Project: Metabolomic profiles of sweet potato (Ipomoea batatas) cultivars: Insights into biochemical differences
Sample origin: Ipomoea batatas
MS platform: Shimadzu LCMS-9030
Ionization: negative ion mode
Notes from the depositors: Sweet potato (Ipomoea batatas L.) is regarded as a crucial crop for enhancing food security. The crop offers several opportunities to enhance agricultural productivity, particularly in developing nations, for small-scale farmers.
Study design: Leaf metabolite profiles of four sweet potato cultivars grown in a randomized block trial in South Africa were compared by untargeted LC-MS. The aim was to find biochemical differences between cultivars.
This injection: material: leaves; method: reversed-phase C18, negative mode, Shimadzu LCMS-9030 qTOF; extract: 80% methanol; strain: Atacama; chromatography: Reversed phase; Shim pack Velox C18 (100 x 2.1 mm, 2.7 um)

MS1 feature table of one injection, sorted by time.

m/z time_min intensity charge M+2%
719.166 3.97 3.2e3 - -
134.036 3.97 3.2e3 - -
193.412 3.97 3.0e3 - -
193.502 3.97 2.3e3 - -
275.033 3.97 2.2e3 - -
229.027 3.97 2.2e3 - -
193.832 3.97 1.9e3 - -
623.149 3.97 1.7e3 - -
194.258 3.97 1.3e3 - -
194.277 3.97 1.2e3 - -
132.021 3.97 1.2e3 - -
194.326 3.97 1.1e3 - -
798.197 3.97 9.7e2 - -
671.121 3.97 3.5e3 - -
435.077 3.97 3.3e3 1 -
193.325 3.97 3.2e3 - -
193.568 3.97 2.7e3 - -
715.130 3.97 2.6e3 - -
193.765 3.97 2.1e3 - -
594.155 3.97 2.1e3 - -
193.701 3.97 1.9e3 - -
193.667 3.97 1.9e3 - -
475.997 3.97 1.5e3 - -
623.158 3.97 1.5e3 - -
768.187 3.97 1.4e3 - -
193.749 3.97 1.4e3 - -
561.199 3.97 1.2e3 - -
669.183 3.97 1.1e3 - -
816.206 3.97 1.1e3 - -
945.212 3.97 1.1e3 - -
498.113 3.97 1.1e3 - -
132.996 3.98 3.9e3 - -
691.167 3.98 3.9e3 1 -
661.179 3.98 1.8e3 - -
478.109 3.98 1.7e3 - -
626.129 3.98 1.4e3 - -
193.799 3.98 1.3e3 - -
745.265 3.98 1.0e3 - -
388.113 3.98 3.1e3 1 -
823.215 3.98 3.0e3 1 -
193.552 3.98 2.9e3 - -
193.519 3.98 2.4e3 - -
567.177 3.98 2.4e3 - -
193.718 3.98 2.0e3 - -
601.161 3.98 1.6e3 - -
829.221 3.98 1.5e3 1 -
675.137 3.98 1.5e3 - -
291.028 3.98 1.3e3 - -
897.289 3.98 1.2e3 - -
307.086 3.98 1.0e3 - -
137.024 3.98 1.0e3 - -
497.110 3.98 2.4e3 - -
500.129 3.98 2.2e3 - -
193.781 3.98 2.1e3 - -
193.488 3.98 2.1e3 - -
395.096 3.98 1.9e3 - -
512.983 3.98 1.7e3 - -
690.148 3.98 1.5e3 - -
193.650 3.98 1.4e3 - -
883.188 3.98 1.4e3 - -
328.092 3.98 1.3e3 - -
309.102 3.98 1.3e3 - -
692.137 3.99 2.1e3 - -
559.147 3.99 1.6e3 - -
720.166 3.99 1.6e3 - -
516.634 3.99 1.3e3 - -
511.981 3.99 1.3e3 - -
453.099 3.99 1.2e3 - -
221.085 3.99 1.0e3 - -
194.309 3.99 1.0e3 - -
762.092 3.99 9.6e2 - -
134.007 3.99 3.3e3 - -
647.143 3.99 2.6e3 1 -
551.120 3.99 2.4e3 1 -
681.173 3.99 1.9e3 - -
415.153 3.99 1.8e3 - -
825.222 3.99 1.2e3 - -
886.194 3.99 1.1e3 - -
515.857 3.99 1.0e3 - -
519.094 3.99 9.6e2 - -
313.072 4.00 3.2e3 1 -
845.200 4.00 2.1e3 1 69
671.199 4.00 1.9e3 - -
193.965 4.00 1.2e3 - -
455.157 4.00 1.1e3 - -
866.212 4.00 2.2e3 - -
430.155 4.00 1.9e3 - -
716.135 4.00 1.2e3 - -
427.125 4.00 1.2e3 - -
336.037 4.00 1.1e3 - -
287.096 4.01 3.7e3 1 -
488.982 4.01 2.5e3 - -
345.110 4.01 2.3e3 - -
514.990 4.01 1.8e3 - -
787.170 4.01 1.8e3 - -
803.225 4.01 1.7e3 1 -
571.078 4.01 1.6e3 - -
490.109 4.01 1.4e3 - -
349.152 4.01 1.3e3 - -
631.173 4.01 1.0e3 - -
289.112 4.01 1.8e3 - -
711.124 4.01 1.3e3 - -
672.201 4.01 1.0e3 - -
885.191 4.01 1.9e3 - -
835.204 4.01 1.5e3 - -
701.131 4.01 1.3e3 - -
612.181 4.01 1.2e3 - -
995.230 4.01 1.1e3 - -
516.773 4.01 1.0e3 - -
689.115 4.01 9.6e2 - -
547.240 4.02 3.8e3 1 -
579.136 4.02 2.4e3 1 -
673.122 4.02 1.7e3 1 -
583.068 4.02 1.2e3 - -
475.072 4.02 1.1e3 - -
619.145 4.02 1.1e3 - -
523.268 4.02 1.1e3 - -
439.162 4.02 3.2e3 1 -
681.180 4.02 1.9e3 - -
699.135 4.02 1.6e3 - -
948.256 4.02 1.2e3 - -
817.298 4.03 1.9e3 1 -
461.073 4.03 1.0e3 - -
977.201 4.03 9.9e2 - -
611.180 4.03 2.5e3 - -
244.488 4.03 2.2e3 - -
484.156 4.03 1.9e3 - -
493.136 4.03 1.5e3 - -
839.185 4.03 1.3e3 - -
611.140 4.03 1.1e3 - -
805.240 4.03 1.1e3 - -
193.016 4.03 2.3e3 - -
775.129 4.03 1.5e3 1 -
719.428 4.03 1.5e3 - -
807.216 4.03 1.3e3 - -
959.230 4.03 1.3e3 - -
787.235 4.03 1.3e3 - -
498.113 4.03 1.1e3 - -
806.206 4.03 1.0e3 - -
961.246 4.04 3.2e3 1 47
519.246 4.04 3.1e3 1 -
640.180 4.04 2.2e3 - -
431.136 4.04 2.2e3 1 -
787.166 4.04 1.6e3 - -
545.172 4.04 1.2e3 - -
731.190 4.04 1.2e3 - -
625.156 4.04 2.8e3 - -
497.335 4.04 2.3e3 1 -
289.074 4.04 2.2e3 - -
676.148 4.04 1.8e3 - -
567.118 4.04 1.7e3 - -
841.259 4.04 1.2e3 - -
789.212 4.04 1.1e3 - -
281.140 4.04 3.9e3 1 -
613.197 4.04 3.0e3 1 -
805.203 4.04 2.3e3 - -
499.209 4.04 1.9e3 - -
597.219 4.04 1.8e3 - -
597.388 4.04 1.4e3 - -
751.251 4.04 1.3e3 1 -
615.103 4.04 1.2e3 - -
549.128 4.04 1.0e3 - -
621.187 4.04 9.9e2 - -
612.186 4.04 9.8e2 - -
827.183 4.04 9.8e2 - -
799.213 4.05 1.4e3 - -
633.220 4.05 1.2e3 - -
729.211 4.05 1.2e3 - -
817.194 4.05 1.2e3 - -
641.180 4.05 1.0e3 - -
897.210 4.05 1.0e3 - -
239.129 4.05 1.0e3 - -
522.265 4.05 3.3e3 - -
519.142 4.05 2.6e3 - -
975.261 4.05 2.0e3 - -
223.061 4.05 1.3e3 - -
397.152 4.05 1.3e3 - -
270.091 4.05 1.2e3 - -
691.263 4.05 1.1e3 - -
685.091 4.05 1.1e3 - -
539.225 4.05 1.0e3 - -
767.213 4.06 2.5e3 - -
610.142 4.06 1.2e3 - -
767.095 4.06 1.2e3 - -
550.259 4.06 1.2e3 - -
499.201 4.06 2.6e3 - -
682.224 4.06 2.0e3 - -
706.152 4.06 1.5e3 - -
915.263 4.06 1.2e3 - -
557.175 4.06 1.2e3 - -
615.198 4.06 1.1e3 - -
766.213 4.06 1.8e3 - -
733.143 4.06 1.3e3 - -
976.267 4.06 1.1e3 - -
133.003 4.06 1.1e3 - -
412.026 4.06 1.0e3 - -
371.135 4.07 3.2e3 1 -
577.194 4.07 2.4e3 - -
903.448 4.07 1.6e3 1 -
915.203 4.07 1.6e3 - -
